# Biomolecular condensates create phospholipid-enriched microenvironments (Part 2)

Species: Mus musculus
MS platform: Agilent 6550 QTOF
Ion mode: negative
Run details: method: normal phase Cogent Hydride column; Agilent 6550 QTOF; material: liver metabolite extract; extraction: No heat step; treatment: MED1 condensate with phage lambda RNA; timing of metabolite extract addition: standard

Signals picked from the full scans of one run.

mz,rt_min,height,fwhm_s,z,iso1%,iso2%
407.940,23.04,3.5e4,131,-,-,-
604.862,23.04,2.5e4,97,-,-,-
706.843,23.04,2.4e4,100,1,69,-
438.882,23.04,1.7e4,76,-,-,-
468.903,23.04,1.5e4,32,-,-,-
814.810,23.04,1.4e4,68,-,-,-
810.816,23.04,1.3e4,73,-,-,-
585.862,23.04,1.2e4,63,-,-,-
811.813,23.04,1.1e4,62,-,-,-
607.862,23.04,1.1e4,50,-,-,-
635.836,23.04,1.1e4,32,-,-,-
901.776,23.04,1.0e4,34,-,-,-
421.918,23.04,9.8e3,30,-,-,-
918.784,23.04,9.3e3,25,-,-,-
612.354,23.04,7.8e3,15,-,-,-
678.844,23.04,7.5e3,15,-,-,-
693.828,23.06,4.3e4,137,-,-,-
312.904,23.06,2.5e4,120,-,-,-
813.811,23.06,1.5e4,75,-,-,-
397.912,23.06,1.4e4,9,-,-,-
689.835,23.06,1.1e4,57,-,-,-
502.883,23.06,1.1e4,53,-,-,-
565.858,23.06,9.9e3,43,-,-,-
201.990,23.06,9.6e3,39,-,-,-
784.818,23.06,9.3e3,25,-,-,-
488.376,23.06,9.1e3,9,-,-,-
767.813,23.06,8.6e3,25,-,-,-
874.779,23.06,8.4e3,16,-,-,-
636.836,23.06,8.0e3,16,-,-,-
710.322,23.06,7.9e3,9,-,-,-
104.021,23.06,7.8e3,9,-,-,-
916.785,23.06,7.5e3,15,-,-,-
739.812,23.06,7.4e3,11,-,-,-
808.817,23.06,7.2e3,14,-,-,-
491.045,23.06,6.9e3,10,-,-,-
754.803,23.06,6.6e3,7,-,-,-
306.962,23.08,2.6e4,106,-,-,-
285.989,23.08,2.3e4,65,-,-,-
410.935,23.08,1.4e4,86,-,-,-
449.897,23.08,1.4e4,20,-,-,-
366.891,23.08,1.4e4,57,-,-,-
291.948,23.08,1.4e4,83,-,-,-
200.953,23.08,1.2e4,87,-,-,-
718.827,23.08,1.0e4,48,-,-,-
261.956,23.08,1.0e4,40,-,-,-
761.310,23.08,8.6e3,20,-,-,-
648.330,23.08,8.0e3,17,-,-,-
708.324,23.08,8.0e3,13,-,-,-
274.971,23.08,7.3e3,13,-,-,-
363.933,23.09,3.7e4,151,-,-,-
606.862,23.09,2.4e4,98,-,-,-
542.902,23.09,1.9e4,97,-,-,-
381.977,23.09,1.7e4,91,-,-,-
663.839,23.09,1.4e4,61,-,-,-
360.902,23.09,9.7e3,30,-,-,-
635.333,23.09,8.3e3,18,-,-,-
980.016,23.09,7.7e3,16,-,-,-
628.863,23.09,7.0e3,7,-,-,-
456.888,23.11,2.1e4,85,-,-,-
418.378,23.11,1.3e4,49,-,-,-
42.002,23.11,9.8e3,33,-,-,-
634.841,23.11,8.5e3,21,-,-,-
347.935,23.11,7.6e3,19,-,-,-
695.827,23.13,1.7e4,70,-,-,-
426.899,23.13,1.5e4,25,-,-,-
384.901,23.13,1.4e4,70,-,-,-
481.888,23.13,9.6e3,39,-,-,-
469.868,23.13,8.4e3,13,-,-,-
608.860,23.13,8.1e3,16,-,-,-
248.939,23.14,3.2e4,125,-,-,-
314.055,23.16,1.4e4,74,-,-,-
480.369,23.16,1.2e4,44,-,-,-
674.822,23.16,1.1e4,56,-,-,-
658.837,23.16,8.2e3,19,-,-,-
453.999,23.18,1.5e4,84,-,-,-
467.870,23.18,9.9e3,24,-,-,-
156.021,23.19,1.3e4,44,-,-,-
612.855,23.19,1.2e4,71,-,-,-
242.962,23.19,1.1e4,9,-,-,-
329.030,23.19,7.0e3,7,-,-,-
523.889,23.21,8.5e3,21,-,-,-
272.089,23.21,7.3e3,8,-,-,-
288.951,23.23,2.0e4,112,-,-,-
439.926,23.23,1.2e4,61,-,-,-
294.944,23.23,1.2e4,73,-,-,-
631.862,23.23,1.0e4,71,-,-,-
898.781,23.23,9.3e3,31,-,-,-
620.871,23.23,8.5e3,13,-,-,-
304.963,23.26,1.4e4,81,-,-,-
799.800,23.26,9.9e3,40,-,-,-
511.876,23.26,9.8e3,61,-,-,-
90.986,23.26,9.4e3,51,-,-,-
283.265,23.26,8.5e3,22,-,-,-
388.394,23.27,1.1e4,48,-,-,-
761.810,23.27,8.3e3,6,-,-,-
426.884,23.29,1.3e4,6,-,-,-
524.891,23.29,1.0e4,68,-,-,-
162.983,23.29,7.5e3,14,-,-,-
616.879,23.31,1.3e4,77,-,-,-
646.873,23.31,8.5e3,25,-,-,-
422.951,23.32,1.2e4,79,-,-,-
583.345,23.32,7.7e3,6,-,-,-
405.904,23.34,3.0e4,133,-,-,-
344.939,23.36,2.1e4,50,-,-,-
331.919,23.36,1.3e4,78,-,-,-
397.914,23.36,1.2e4,50,-,-,-
213.970,23.36,8.6e3,27,-,-,-
505.060,23.36,7.9e3,9,-,-,-
123.043,23.38,1.1e4,12,-,-,-
419.920,23.39,1.6e4,94,-,-,-
173.958,23.41,4.5e4,267,-,-,-
354.910,23.41,9.4e3,10,-,-,-
513.909,23.41,8.9e3,14,-,-,-
493.368,23.41,8.8e3,12,-,-,-
61.017,23.44,1.6e4,95,-,-,-
767.813,23.44,7.9e3,6,-,-,-
448.895,23.49,9.5e3,17,-,-,-
426.905,23.52,1.4e4,47,-,-,-
468.904,23.52,1.3e4,50,-,-,-
917.787,23.52,8.2e3,7,-,-,-
523.892,23.54,8.2e3,17,-,-,-
317.046,23.54,7.5e3,9,-,-,-
425.912,23.59,1.8e4,100,-,-,-
42.002,23.59,1.0e4,32,-,-,-
341.003,23.61,1.5e4,84,-,-,-
526.892,23.61,1.1e4,75,-,-,-
317.945,23.62,2.5e4,123,-,-,-
513.906,23.62,1.0e4,26,-,-,-
596.844,23.62,7.8e3,10,-,-,-
347.936,23.64,9.6e3,31,-,-,-
339.925,23.64,8.6e3,51,-,-,-
261.956,23.66,8.1e3,10,-,-,-
123.043,23.66,8.0e3,7,-,-,-
528.887,23.67,2.7e4,125,-,-,-
300.937,23.67,1.2e4,75,-,-,-
448.898,23.69,7.5e3,7,-,-,-
553.869,23.70,1.1e4,21,-,-,-
505.061,23.75,8.8e3,23,-,-,-
330.960,23.79,3.0e4,159,-,-,-
233.078,23.79,2.9e4,92,-,-,-
198.955,23.80,4.6e4,378,-,-,-
332.914,23.80,2.0e4,109,-,-,-
157.001,23.80,1.6e4,105,-,-,-
329.923,23.80,1.3e4,75,-,-,-
215.068,23.82,3.8e4,109,-,-,-
329.964,23.82,1.6e4,94,-,-,-
487.050,23.82,1.4e4,80,-,-,-
285.978,23.84,2.2e4,13,-,-,-
527.890,23.85,2.3e4,113,-,-,-
632.860,23.85,1.1e4,74,-,-,-
980.015,23.87,8.9e3,29,-,-,-
438.928,23.89,3.0e4,136,-,-,-
450.908,23.89,1.6e4,97,-,-,-
390.938,23.89,1.0e4,43,-,-,-
330.920,23.92,4.1e4,176,-,-,-
423.917,23.95,3.6e4,158,-,-,-
303.929,23.95,3.3e4,166,-,-,-
541.905,23.95,1.5e4,87,-,-,-
422.919,23.99,1.5e4,91,-,-,-
464.924,23.99,1.0e4,30,-,-,-
163.988,23.99,9.3e3,24,-,-,-
300.977,24.00,1.5e4,101,-,-,-
304.927,24.02,2.4e4,134,-,-,-
360.951,24.02,2.3e4,146,-,-,-
318.942,24.02,1.9e4,107,-,-,-
345.939,24.04,3.0e4,166,-,-,-
285.981,24.04,2.4e4,47,-,-,-
449.905,24.04,1.5e4,55,-,-,-
283.264,24.04,9.8e3,46,-,-,-
1034.991,24.05,2.2e4,43,-,-,-
156.021,24.07,9.8e3,17,-,-,-
211.974,24.09,1.4e4,86,-,-,-
344.939,24.10,2.7e4,86,-,-,-
343.005,24.10,1.4e4,85,-,-,-
197.958,24.10,1.3e4,87,-,-,-
345.999,24.12,4.1e4,209,-,-,-
346.935,24.12,3.7e4,178,-,-,-
119.035,24.20,1.4e4,95,-,-,-
115.921,24.20,1.2e4,86,-,-,-
191.020,24.22,1.2e4,77,-,-,-
120.977,24.27,1.4e4,90,-,-,-
226.988,24.42,2.3e4,182,-,-,-
289.278,24.43,2.2e4,8,-,-,-
244.984,24.60,1.8e4,116,-,-,-
256.978,24.65,1.8e4,121,-,-,-
289.274,24.66,2.5e4,14,-,-,-
262.069,24.91,3.3e4,124,-,-,-
123.012,25.28,1.8e4,15,-,-,-
137.992,25.43,2.2e4,203,-,-,-
256.978,25.51,1.7e4,43,-,-,-
289.278,25.52,2.1e4,6,-,-,-
300.985,25.66,1.5e4,32,-,-,-
152.007,25.69,2.3e4,168,-,-,-
167.019,25.74,2.0e4,57,-,-,-
134.993,25.82,1.2e4,24,-,-,-
178.004,25.92,2.2e4,43,-,-,-
312.968,25.94,1.2e4,23,-,-,-
191.022,25.94,1.0e4,5,-,-,-
123.012,25.94,9.8e3,11,-,-,-
209.992,25.95,1.2e4,20,-,-,-
